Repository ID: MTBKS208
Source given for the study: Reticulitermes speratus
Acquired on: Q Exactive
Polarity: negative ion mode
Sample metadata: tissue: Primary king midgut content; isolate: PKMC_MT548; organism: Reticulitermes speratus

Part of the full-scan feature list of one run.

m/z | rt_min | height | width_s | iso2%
414.8602 | 22.10 | 1.5e4 | 21 | -
411.8816 | 22.10 | 1.4e4 | 46 | -
304.9579 | 22.13 | 1.5e4 | 14 | -
410.1762 | 22.16 | 2.3e4 | 12 | -
406.8471 | 22.16 | 1.5e4 | 62 | -
493.2048 | 22.19 | 1.7e4 | 12 | -
369.9217 | 22.19 | 1.5e4 | 166 | -
434.1639 | 22.22 | 1.5e4 | 20 | -
442.8333 | 22.25 | 1.5e4 | 21 | -
295.0433 | 22.25 | 1.3e4 | 64 | -
641.4266 | 22.27 | 1.9e4 | 15 | -
457.3170 | 22.30 | 1.5e4 | 12 | -
412.8518 | 22.30 | 1.3e4 | 93 | -
1043.3356 | 22.32 | 3.1e4 | 9 | -
261.8510 | 22.35 | 1.3e4 | 39 | -
572.7894 | 22.38 | 1.8e4 | 48 | -
348.8436 | 22.38 | 1.3e4 | 17 | -
343.8935 | 22.41 | 1.7e4 | 73 | -
608.8099 | 22.41 | 1.6e4 | 86 | -
469.8659 | 22.41 | 1.6e4 | 78 | -
424.9105 | 22.45 | 1.4e4 | 96 | -
429.8766 | 22.48 | 1.5e4 | 61 | -
337.9523 | 22.51 | 1.3e4 | 103 | -
585.8195 | 22.54 | 1.7e4 | 26 | -
495.8437 | 22.54 | 1.6e4 | 51 | -
471.3320 | 22.57 | 2.0e4 | 10 | -
289.9371 | 22.57 | 1.7e4 | 37 | -
485.8389 | 22.57 | 1.5e4 | 15 | -
398.8862 | 22.59 | 1.5e4 | 15 | -
533.2909 | 22.62 | 1.6e4 | 12 | -
400.8361 | 22.62 | 1.4e4 | 84 | -
556.7952 | 22.62 | 1.3e4 | 8 | -
440.7915 | 22.64 | 1.4e4 | 27 | -
308.9606 | 22.67 | 1.4e4 | 90 | -
353.8956 | 22.73 | 3.0e4 | 134 | -
703.2619 | 22.80 | 2.3e4 | 56 | -
550.7980 | 22.80 | 1.9e4 | 154 | -
488.8788 | 22.82 | 1.3e4 | 27 | -
304.9581 | 22.85 | 1.6e4 | 55 | -
432.8553 | 22.85 | 1.3e4 | 31 | -
323.0286 | 22.88 | 1.3e4 | 31 | -
485.3475 | 22.93 | 1.7e4 | 10 | -
408.8939 | 22.93 | 1.5e4 | 113 | -
655.4426 | 23.02 | 4.0e4 | 11 | -
397.3316 | 23.02 | 1.6e4 | 11 | -
614.8277 | 23.02 | 1.4e4 | 31 | -
369.9216 | 23.05 | 1.4e4 | 72 | -
309.8563 | 23.08 | 2.7e4 | 25 | -
459.3326 | 23.08 | 1.6e4 | 28 | -
585.8198 | 23.08 | 1.4e4 | 31 | -
384.9348 | 23.08 | 1.4e4 | 49 | -
261.8510 | 23.08 | 1.4e4 | 21 | -
660.7089 | 23.08 | 1.3e4 | 35 | -
254.9263 | 23.11 | 1.8e4 | 41 | -
452.8486 | 23.11 | 1.6e4 | 51 | -
443.8651 | 23.11 | 1.3e4 | 110 | -
488.8783 | 23.11 | 1.3e4 | 8 | -
308.9069 | 23.14 | 1.5e4 | 26 | -
505.8350 | 23.14 | 1.3e4 | 13 | -
521.8100 | 23.16 | 1.8e4 | 82 | -
353.8552 | 23.16 | 1.5e4 | 71 | -
627.4948 | 23.18 | 2.4e4 | 13 | -
480.8519 | 23.18 | 1.4e4 | 22 | -
437.9893 | 23.30 | 1.4e4 | 47 | -
437.8472 | 23.33 | 2.3e4 | 15 | -
376.8909 | 23.33 | 1.5e4 | 46 | -
406.8468 | 23.33 | 1.4e4 | 28 | -
496.1571 | 23.33 | 1.4e4 | 74 | -
257.9131 | 23.33 | 1.3e4 | 41 | -
539.8236 | 23.39 | 2.1e4 | 36 | -
442.8825 | 23.39 | 1.6e4 | 65 | -
476.8309 | 23.39 | 1.4e4 | 41 | -
243.9468 | 23.39 | 1.4e4 | 27 | -
336.8583 | 23.39 | 1.3e4 | 14 | -
425.8410 | 23.42 | 1.6e4 | 55 | -
338.8873 | 23.45 | 1.6e4 | 41 | -
334.9512 | 23.47 | 1.4e4 | 154 | -
585.8201 | 23.50 | 1.6e4 | 20 | -
456.8851 | 23.50 | 1.4e4 | 19 | -
434.8927 | 23.53 | 4.0e4 | 8 | -
232.9309 | 23.53 | 4.0e4 | 6 | -
227.8940 | 23.53 | 3.8e4 | 8 | -
266.9684 | 23.53 | 3.7e4 | 10 | -
241.9461 | 23.53 | 3.5e4 | 6 | -
327.9554 | 23.53 | 3.1e4 | 6 | -
432.8199 | 23.53 | 2.9e4 | 15 | -
379.8644 | 23.53 | 2.8e4 | 8 | -
264.0301 | 23.53 | 2.8e4 | 11 | -
261.8510 | 23.53 | 2.6e4 | 7 | -
299.9605 | 23.53 | 2.4e4 | 22 | -
253.9186 | 23.53 | 2.2e4 | 6 | -
550.7979 | 23.53 | 2.2e4 | 41 | -
361.9706 | 23.53 | 2.2e4 | 11 | -
520.7761 | 23.53 | 2.1e4 | 28 | -
566.7723 | 23.53 | 1.8e4 | 31 | -
251.9822 | 23.53 | 1.7e4 | 6 | -
445.8512 | 23.53 | 1.4e4 | 23 | -
505.8340 | 23.53 | 1.3e4 | 18 | -
343.8935 | 23.53 | 1.3e4 | 22 | -
488.8786 | 23.55 | 1.4e4 | 125 | -
641.4633 | 23.58 | 2.6e4 | 10 | -
562.8137 | 23.58 | 1.8e4 | 64 | -
434.1642 | 23.58 | 1.8e4 | 20 | -
542.8223 | 23.58 | 1.7e4 | 58 | -
430.8854 | 23.58 | 1.6e4 | 36 | -
409.0361 | 23.58 | 1.3e4 | 18 | -
424.9103 | 23.61 | 1.5e4 | 158 | -
414.9116 | 23.66 | 1.3e4 | 16 | -
401.8820 | 23.69 | 1.4e4 | 59 | -
414.8605 | 23.71 | 1.4e4 | 23 | -
519.8302 | 23.77 | 1.3e4 | 9 | -
601.7936 | 23.79 | 1.6e4 | 102 | -
508.8744 | 23.82 | 3.2e4 | 40 | -
432.8557 | 23.82 | 1.5e4 | 156 | -
453.2707 | 23.87 | 2.4e4 | 32 | -
380.8998 | 23.87 | 1.7e4 | 93 | -
502.8584 | 23.87 | 1.5e4 | 16 | -
428.8384 | 23.87 | 1.3e4 | 14 | -
412.8517 | 23.93 | 1.3e4 | 9 | -
572.7891 | 23.96 | 1.3e4 | 22 | -
385.8951 | 23.99 | 1.4e4 | 15 | -
307.8902 | 24.01 | 2.0e4 | 29 | -
434.8718 | 24.01 | 1.4e4 | 15 | -
556.8155 | 24.01 | 1.4e4 | 24 | -
447.9229 | 24.03 | 1.5e4 | 7 | -
487.8106 | 24.06 | 1.6e4 | 88 | -
343.8936 | 24.06 | 1.3e4 | 23 | -
336.8586 | 24.08 | 2.5e4 | 4 | -
338.8585 | 24.08 | 1.8e4 | 83 | -
374.8458 | 24.11 | 1.7e4 | 17 | -
290.9340 | 24.17 | 1.4e4 | 169 | -
453.8822 | 24.17 | 1.3e4 | 62 | -
379.8647 | 24.20 | 3.7e4 | 12 | -
434.8927 | 24.20 | 2.9e4 | 9 | -
338.8754 | 24.20 | 2.9e4 | 10 | -
418.8450 | 24.20 | 2.1e4 | 12 | -
421.8423 | 24.20 | 2.0e4 | 13 | -
266.9684 | 24.20 | 1.8e4 | 11 | -
251.9822 | 24.20 | 1.6e4 | 17 | -
513.3788 | 24.20 | 1.6e4 | 9 | -
566.7722 | 24.20 | 1.5e4 | 14 | -
337.9522 | 24.20 | 1.3e4 | 31 | -
335.8618 | 24.23 | 2.4e4 | 19 | -
224.9648 | 24.23 | 1.6e4 | 87 | -
404.8477 | 24.23 | 1.5e4 | 24 | -
376.8911 | 24.23 | 1.4e4 | 124 | -
343.1242 | 24.27 | 1.7e4 | 158 | -
614.8277 | 24.27 | 1.4e4 | 36 | -
348.8697 | 24.27 | 1.4e4 | 20 | -
507.8748 | 24.29 | 1.4e4 | 20 | -
375.8436 | 24.34 | 2.6e4 | 30 | -
302.9433 | 24.34 | 1.7e4 | 38 | -
395.8641 | 24.34 | 1.3e4 | 22 | -
480.1700 | 24.36 | 1.6e4 | 47 | -
422.9446 | 24.36 | 1.5e4 | 81 | -
257.9595 | 24.42 | 1.4e4 | 88 | -
233.9928 | 24.44 | 1.4e4 | 107 | -
502.8590 | 24.44 | 1.4e4 | 26 | -
496.1568 | 24.44 | 1.3e4 | 58 | -
344.9788 | 24.47 | 1.5e4 | 63 | -
500.8438 | 24.47 | 1.3e4 | 62 | -
371.0042 | 24.50 | 1.5e4 | 32 | -
264.8739 | 24.53 | 1.4e4 | 51 | -
543.4289 | 24.56 | 2.7e4 | 8 | -
430.8855 | 24.59 | 2.1e4 | 79 | -
570.4478 | 24.59 | 1.9e4 | 8 | -
494.8258 | 24.61 | 2.0e4 | 44 | -
542.8220 | 24.61 | 1.6e4 | 29 | -
343.0449 | 24.61 | 1.5e4 | 120 | -
385.8949 | 24.61 | 1.3e4 | 43 | -
527.3943 | 24.63 | 1.9e4 | 8 | -
308.9070 | 24.63 | 1.4e4 | 63 | -
399.8533 | 24.63 | 1.3e4 | 31 | -
550.4582 | 24.66 | 2.1e4 | 10 | -
374.8955 | 24.69 | 1.4e4 | 84 | -
452.8482 | 24.69 | 1.4e4 | 34 | -
469.8657 | 24.69 | 1.3e4 | 21 | -
348.9285 | 24.69 | 1.3e4 | 17 | -
362.9336 | 24.72 | 1.4e4 | 41 | -
380.8996 | 24.72 | 1.4e4 | 61 | -
585.8199 | 24.74 | 1.8e4 | 48 | -
424.8682 | 24.74 | 1.7e4 | 58 | -
576.8617 | 24.74 | 1.4e4 | 15 | -
425.8412 | 24.77 | 1.8e4 | 68 | -
343.8934 | 24.77 | 1.4e4 | 39 | -
459.3305 | 24.77 | 1.3e4 | 23 | -
325.9062 | 24.80 | 3.2e4 | 150 | -
530.8659 | 24.80 | 2.9e4 | 64 | -
429.8769 | 24.80 | 2.3e4 | 37 | -
438.9178 | 24.80 | 2.3e4 | 16 | -
634.7592 | 24.80 | 2.0e4 | 15 | -
398.8863 | 24.80 | 1.9e4 | 60 | -
283.9293 | 24.80 | 1.9e4 | 45 | -
420.8920 | 24.80 | 1.9e4 | 10 | -
451.8675 | 24.80 | 1.8e4 | 56 | -
310.8798 | 24.80 | 1.8e4 | 26 | -
489.8102 | 24.80 | 1.7e4 | 8 | -
340.9070 | 24.80 | 1.5e4 | 21 | -
315.0501 | 24.80 | 1.5e4 | 149 | -
374.8459 | 24.80 | 1.4e4 | 21 | -
